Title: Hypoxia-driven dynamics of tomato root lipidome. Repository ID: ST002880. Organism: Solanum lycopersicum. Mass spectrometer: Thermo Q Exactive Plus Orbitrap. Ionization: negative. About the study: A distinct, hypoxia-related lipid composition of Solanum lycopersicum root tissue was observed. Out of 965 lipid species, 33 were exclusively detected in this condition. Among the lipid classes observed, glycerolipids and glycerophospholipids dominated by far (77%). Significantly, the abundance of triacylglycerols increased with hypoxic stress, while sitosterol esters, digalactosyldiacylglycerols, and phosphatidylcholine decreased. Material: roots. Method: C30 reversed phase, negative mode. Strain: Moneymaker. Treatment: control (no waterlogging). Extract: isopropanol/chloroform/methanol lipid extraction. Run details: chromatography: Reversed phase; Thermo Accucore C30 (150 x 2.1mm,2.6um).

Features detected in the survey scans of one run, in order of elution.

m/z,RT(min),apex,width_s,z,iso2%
861.5504,14.39,9.2e4,18,1,25
213.9103,14.39,7.1e4,11,-,-
115.9152,14.39,6.5e4,16,-,-
712.4842,14.39,6.1e4,8,1,-
115.9596,14.39,6.0e4,33,-,-
157.9000,14.39,5.6e4,20,-,-
676.4931,14.39,4.9e4,16,-,-
160.9345,14.39,4.7e4,13,-,-
146.9225,14.42,3.3e5,101,-,-
131.0338,14.42,1.7e5,58,-,-
598.5057,14.49,9.8e4,12,1,-
112.9977,14.49,6.5e4,4,-,-
699.4979,14.51,8.7e4,17,1,-
781.5738,14.56,1.7e5,10,1,21
863.4380,14.57,1.9e5,17,1,22
715.1391,14.57,7.6e4,12,1,-
782.4971,14.57,6.5e4,15,1,-
814.4343,14.58,2.7e5,9,1,17
134.8935,14.58,2.3e5,24,-,-
854.5924,14.58,2.0e5,14,1,14
715.1258,14.58,9.7e4,16,1,-
178.6284,14.58,6.3e4,14,-,-
112.9978,14.60,6.4e4,6,-,-
862.4396,14.62,1.1e5,17,-,-
136.8905,14.62,8.2e4,22,-,-
777.5887,14.63,7.7e4,15,1,-
165.0400,14.63,6.9e4,9,-,-
713.8764,14.63,6.8e4,12,-,-
112.9803,14.64,7.3e4,13,-,-
239.0596,14.66,5.8e4,5,-,-
313.0790,14.66,4.8e4,9,-,-
773.5348,14.67,1.2e5,15,1,-
742.5310,14.69,2.4e5,11,-,-
112.9799,14.69,1.1e5,20,-,-
778.5612,14.69,6.4e4,9,1,-
112.9978,14.72,6.4e4,13,-,-
113.9876,14.74,3.4e5,4,-,-
965.5068,14.74,7.8e4,10,1,25
121.0282,14.75,2.4e5,12,-,-
743.5335,14.75,4.8e4,12,-,-
702.5088,14.78,8.3e4,13,-,-
113.0231,14.80,1.5e5,7,-,-
756.5596,14.80,5.4e4,10,-,-
861.5506,14.82,4.1e5,12,1,15
117.9351,14.83,3.5e5,11,-,-
112.9453,14.84,1.4e5,28,-,-
781.5471,14.84,4.8e4,11,1,-
248.9604,14.86,6.0e4,9,-,-
894.6237,14.90,1.2e5,15,1,20
811.5588,14.90,8.0e4,9,-,-
849.5504,14.93,3.3e5,9,1,11
987.6267,14.93,1.9e5,9,1,21
113.0230,14.95,2.2e5,15,-,-
804.5769,14.95,8.1e4,13,1,-
826.5611,14.98,5.1e4,15,-,-
708.5464,15.01,1.9e5,11,-,-
159.0386,15.01,6.7e4,26,-,-
115.9593,15.01,6.2e4,28,-,-
858.4812,15.01,4.9e4,8,-,-
112.9802,15.03,1.5e5,21,-,-
786.5300,15.06,3.6e5,15,1,15
443.3535,15.06,7.7e4,11,-,-
731.4873,15.06,7.3e4,24,-,-
158.9080,15.06,6.1e4,14,-,-
193.9307,15.06,5.5e4,64,-,-
837.5741,15.09,1.8e5,11,1,-
115.9605,15.09,8.6e4,19,-,-
115.9150,15.09,8.5e4,13,-,-
159.0405,15.09,8.3e4,24,-,-
111.0075,15.09,5.5e4,48,-,-
577.5550,15.09,4.9e4,11,-,-
685.4820,15.12,5.2e5,27,1,11
117.9178,15.12,4.5e5,16,-,-
130.9278,15.12,2.7e5,31,-,-
116.9315,15.12,5.6e4,21,-,-
342.8553,15.14,1.9e5,24,-,-
259.9008,15.14,1.8e5,16,-,-
551.1991,15.14,1.2e5,14,-,-
158.9677,15.14,1.1e5,27,-,-
158.9690,15.14,9.9e4,27,-,-
115.9155,15.14,9.4e4,23,-,-
158.9099,15.14,9.3e4,26,-,-
115.8795,15.14,9.2e4,15,-,-
695.4664,15.14,8.4e4,19,1,-
334.8551,15.14,7.1e4,21,-,-
260.8994,15.14,6.1e4,11,-,-
119.9230,15.14,5.5e4,13,-,-
338.8579,15.14,5.4e4,11,-,-
158.8923,15.14,5.0e4,30,-,-
669.4510,15.14,4.9e4,26,-,-
159.9818,15.14,4.8e4,21,-,-
332.8556,15.14,4.8e4,16,-,-
183.8972,15.14,4.8e4,18,-,-
142.9279,15.17,4.8e5,19,-,-
200.8583,15.17,4.7e5,13,-,-
226.9782,15.17,2.4e5,13,-,-
112.9805,15.17,1.8e5,34,-,-
199.8505,15.17,1.5e5,14,-,-
303.8987,15.17,1.3e5,14,-,-
201.8585,15.17,1.2e5,11,-,-
188.8871,15.17,1.1e5,77,-,-
336.8559,15.17,1.0e5,18,-,-
256.9064,15.17,8.5e4,14,-,-
583.1367,15.17,7.9e4,16,1,-
261.9143,15.17,7.7e4,24,-,-
330.8572,15.17,6.5e4,16,-,-
274.8960,15.17,5.9e4,11,-,-
144.9163,15.17,5.7e4,13,-,-
135.8937,15.17,5.0e4,34,-,-
198.8638,15.17,4.9e4,15,-,-
112.9458,15.20,1.7e5,11,-,-
113.0238,15.20,1.7e5,8,-,-
333.8562,15.20,8.4e4,14,-,-
629.1268,15.20,8.0e4,13,-,-
112.9896,15.20,6.8e4,36,-,-
144.9283,15.20,5.9e4,14,-,-
335.8562,15.20,5.8e4,14,-,-
116.9685,15.20,5.1e4,26,-,-
643.1790,15.22,2.7e5,32,1,17
176.9124,15.22,1.3e5,6,-,-
144.8656,15.22,4.8e4,29,-,-
158.9834,15.22,4.8e4,21,-,-
433.3690,15.25,7.3e4,80,-,-
726.4985,15.25,6.4e4,13,-,-
612.5213,15.25,5.2e4,11,1,-
812.5815,15.28,1.2e5,14,1,-
384.2630,15.28,7.6e4,39,-,-
519.4057,15.28,7.3e4,10,-,-
876.4552,15.30,7.1e4,13,-,-
212.8491,15.30,5.0e4,29,-,-
773.5344,15.33,1.4e5,16,1,18
877.4537,15.33,1.3e5,14,1,23
728.4567,15.33,7.3e4,10,-,-
778.5606,15.36,1.4e5,14,1,-
112.9977,15.36,7.1e4,11,-,-
828.4500,15.36,5.4e4,11,1,-
702.5087,15.38,1.3e5,16,1,-
770.5356,15.38,7.2e4,16,1,-
567.3825,15.41,3.2e5,11,1,29
157.9000,15.41,7.3e4,34,-,-
142.9279,15.44,3.5e5,23,-,-
134.8935,15.44,3.3e5,35,-,-
136.8905,15.44,1.1e5,37,-,-
736.4921,15.44,8.3e4,8,1,-
954.6598,15.46,2.9e5,10,1,17
761.5345,15.46,2.4e5,13,1,14
766.5398,15.46,1.2e5,8,1,-
115.9598,15.46,7.5e4,19,-,-
582.5106,15.46,7.2e4,11,1,-
937.6116,15.46,6.2e4,13,1,-
130.9278,15.49,2.0e5,23,-,-
115.9153,15.49,7.3e4,21,-,-
913.5357,15.49,5.7e4,10,1,-
111.0074,15.49,5.4e4,15,-,-
113.9876,15.52,5.3e5,10,-,-
112.9977,15.52,6.7e4,6,-,-
784.5507,15.52,6.7e4,8,-,-
754.5399,15.54,5.1e5,11,1,14
411.3847,15.54,3.1e5,13,1,-
523.3562,15.57,1.0e5,11,-,-
867.5467,15.57,4.9e4,10,1,-
145.0496,15.60,3.6e5,93,-,-
112.9801,15.60,1.6e5,24,-,-
112.9875,15.60,1.6e5,34,-,-
842.5920,15.63,2.7e5,11,1,14
112.9447,15.63,1.7e5,16,-,-
601.3438,15.65,3.5e5,13,1,65
146.9225,15.68,3.3e5,34,-,-
788.5459,15.68,9.9e4,13,1,-
963.6267,15.71,4.1e5,13,1,23
715.3368,15.71,9.3e4,11,1,70
142.9279,15.73,3.2e5,10,-,-
825.5743,15.76,2.8e5,13,1,18
113.0230,15.76,2.4e5,8,-,-
173.9254,15.78,1.1e5,196,-,-
159.0409,15.78,7.0e4,34,-,-
158.8920,15.78,5.6e4,6,-,-
800.5459,15.78,5.1e4,11,-,-
206.8828,15.81,6.8e4,50,-,-
257.8566,15.81,5.3e4,22,-,-
299.9193,15.81,5.1e4,45,-,-
112.9803,15.84,2.1e5,26,-,-
206.9723,15.84,1.0e5,82,-,-
112.9975,15.84,8.7e4,19,-,-
115.9609,15.84,6.6e4,19,-,-
112.9803,15.86,2.0e5,29,-,-
115.9150,15.86,1.0e5,18,-,-
113.0222,15.89,1.5e5,6,-,-
134.9265,15.89,7.0e4,26,-,-
112.9452,15.92,1.9e5,60,-,-
989.6423,15.94,2.6e5,11,1,26
112.9884,15.94,2.1e5,207,-,-
112.9807,15.94,1.8e5,21,-,-
134.9206,15.94,1.8e5,19,-,-
176.9125,15.94,1.0e5,13,-,-
598.1915,15.94,8.8e4,63,1,-
200.8841,15.94,5.6e4,43,-,-
812.5456,15.97,2.9e5,13,1,-
115.9237,15.97,1.2e5,30,-,-
690.5086,15.97,1.2e5,10,1,-
